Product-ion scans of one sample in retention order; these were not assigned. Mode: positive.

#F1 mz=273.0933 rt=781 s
<mz>107.0610 108.0624 109.0752 124.0918 125.0858 148.0860 149.0697 150.0518 150.0981 155.0802 158.0950 159.1139 161.1136 171.0966 172.0861 186.1168 187.0726 189.1159 210.1098 215.1039 216.1489 226.1281 230.1381 231.1272 231.1387 231.1464 232.1311 232.1584</mz>
<intensity>0.138 0.098 0.102 0.119 0.092 0.275 0.104 0.123 0.192 0.167 0.092 0.085 0.087 0.112 0.212 0.119 0.096 0.133 0.087 0.104 0.098 0.158 1.000 0.108 0.092 0.198 0.108 0.140</intensity>

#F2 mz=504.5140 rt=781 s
<mz>95.0890 124.0932 127.0364 133.0960 149.1279 226.9539 252.2360 256.2642 261.1077 270.3146 272.1696 280.2593 296.2911 325.2112 339.2912 363.2861 369.2552 430.3678 433.3380 442.3978 458.3600 459.2423 459.3999 467.5096 501.4766 502.1846 502.5188 504.5127</mz>
<intensity>0.115 0.105 0.103 0.092 0.115 0.107 0.090 0.164 0.092 0.138 0.123 0.125 0.105 0.092 0.090 0.094 0.097 0.090 0.101 0.111 0.113 0.099 0.119 0.109 0.090 0.099 0.123 1.000</intensity>

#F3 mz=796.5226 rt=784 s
<mz>111.1216 164.0092 184.0713 195.0018 207.9942 273.1910 289.1934 291.2354 338.2674 359.1497 420.9071 459.2442 461.4653 494.5658 495.3840 498.2641 507.2769 508.5447 509.5494 509.6032 510.5431 605.5347 651.5347 654.5700 711.3809 712.3780 725.5432 796.5215</mz>
<intensity>0.145 0.198 0.465 0.125 0.102 0.098 0.131 0.124 0.122 0.098 0.104 0.118 0.096 0.104 0.104 0.112 0.104 1.000 0.343 0.098 0.141 0.116 0.116 0.149 0.147 0.120 0.171 0.278</intensity>

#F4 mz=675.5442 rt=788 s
<mz>98.9894 124.0868 125.0792 148.0833 165.1130 166.0943 167.0541 168.0958 168.1110 169.1065 170.0882 184.0725 184.1105 185.0750 186.0790 187.0827 215.1360 268.8479 279.2674 292.3025 325.2708 426.2785 494.5739 673.5424</mz>
<intensity>0.028 0.037 0.024 0.021 0.156 0.173 0.021 0.023 0.039 0.039 0.021 1.000 0.028 0.100 0.022 0.026 0.020 0.030 0.027 0.039 0.020 0.031 0.024 0.032</intensity>

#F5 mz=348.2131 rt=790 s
<mz>108.0459 121.0986 148.0854 149.0926 150.1006 152.0822 165.1155 166.0895 174.0712 180.0757 190.0865 206.1386 207.1244 207.1571 211.1254 213.0941 224.0168 228.1596 230.1390 231.1404 232.1071 232.1474 243.1100 247.1280 247.1610 248.1508 249.1429 261.1304</mz>
<intensity>0.063 0.065 0.468 0.095 0.069 0.053 0.060 0.052 0.058 0.077 0.061 0.157 0.064 0.082 0.065 0.060 0.055 0.060 1.000 0.369 0.091 0.080 0.052 0.063 0.052 0.139 0.072 0.052</intensity>

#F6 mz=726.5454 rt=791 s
<mz>121.1040 146.9791 164.0069 181.1283 184.0749 217.1466 256.8131 279.2668 332.2832 337.2739 338.2777 339.2887 361.2785 390.2672 525.2755 542.4861 585.5217 586.5324 587.5330 595.0482 666.4846 667.4835 669.4583 680.4753 681.4831 682.4833 723.5037 724.5247</mz>
<intensity>0.180 0.400 0.680 0.208 0.349 0.320 0.260 0.228 0.180 0.648 0.384 0.730 0.244 0.313 0.178 0.548 0.541 0.402 0.317 0.187 1.000 0.422 0.203 0.267 0.502 0.498 0.279 0.322</intensity>

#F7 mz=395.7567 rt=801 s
<mz>162.9433 180.9564 181.0267 184.0704 231.1481 234.1297 240.0314 258.0361 264.2667 289.6938 295.2009 296.2881 313.2098 319.1932 331.2122 337.2050 338.2099 343.1947 344.1956 348.0811 348.2440 348.7448 352.9491 357.2474 357.7538 358.2516 361.2004 366.2537</mz>
<intensity>0.106 0.142 0.092 0.140 0.111 0.099 0.106 0.117 0.128 0.097 0.116 0.096 0.135 0.094 0.152 0.329 0.130 0.155 0.162 0.105 0.372 0.146 0.095 1.000 0.475 0.158 0.130 0.262</intensity>

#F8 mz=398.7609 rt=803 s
<mz>180.9587 184.0717 236.2336 248.1467 259.1522 260.1370 266.1495 296.2905 313.2022 319.1926 337.2023 338.2100 339.2133 348.2432 348.7459 349.2405 351.1630 355.1931 357.2494 357.7469 358.2560 358.7351 366.2545 366.7618 367.2605 375.2600 379.2388 391.2678</mz>
<intensity>0.185 0.343 0.165 0.172 0.105 0.135 0.108 0.108 0.134 0.267 0.327 0.111 0.137 0.589 0.329 0.161 0.099 0.107 1.000 0.549 0.131 0.110 0.616 0.106 0.176 0.144 0.112 0.099</intensity>

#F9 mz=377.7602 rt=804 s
<mz>104.1101 109.1174 162.9465 180.9531 184.0705 231.0302 234.1370 236.2338 238.1380 239.1432 240.0282 243.1380 248.1444 253.1412 258.0413 258.9410 262.2542 264.2645 265.2742 313.2004 335.1556 348.2412 348.7428 357.2459 357.7504 366.2547 366.7534 375.2504</mz>
<intensity>0.121 0.098 0.496 0.171 0.151 0.108 0.156 0.380 0.138 0.138 0.285 0.122 0.246 0.104 0.168 0.096 0.115 0.194 0.145 0.124 0.115 1.000 0.341 0.806 0.257 0.358 0.329 0.096</intensity>

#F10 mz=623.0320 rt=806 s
<mz>98.0228 116.0725 224.0616 232.9245 245.9513 284.9158 293.1926 308.1653 343.1400 365.1682 395.4786 411.2159 416.0959 421.7474 435.8664 449.1640 463.1833 465.7281 465.7838 507.8632 508.0065 540.0087 549.2712 558.0137 561.9083 581.7540 588.8574 623.0400</mz>
<intensity>0.216 0.220 0.220 0.317 0.295 0.238 0.242 0.260 0.225 0.392 0.234 0.247 0.229 0.286 0.255 0.247 0.255 0.260 0.255 0.247 0.247 0.872 0.278 0.291 0.229 0.220 0.234 1.000</intensity>

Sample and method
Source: Homo sapiens
Mass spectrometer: maXis
Sample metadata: treatment: uncultured sputum; clinical group: cystic fibrosis; material: cystic fibrosis sputum
Dataset: WinCF pH Experiment Dec 2015
Tags: Cystic Fibrosis
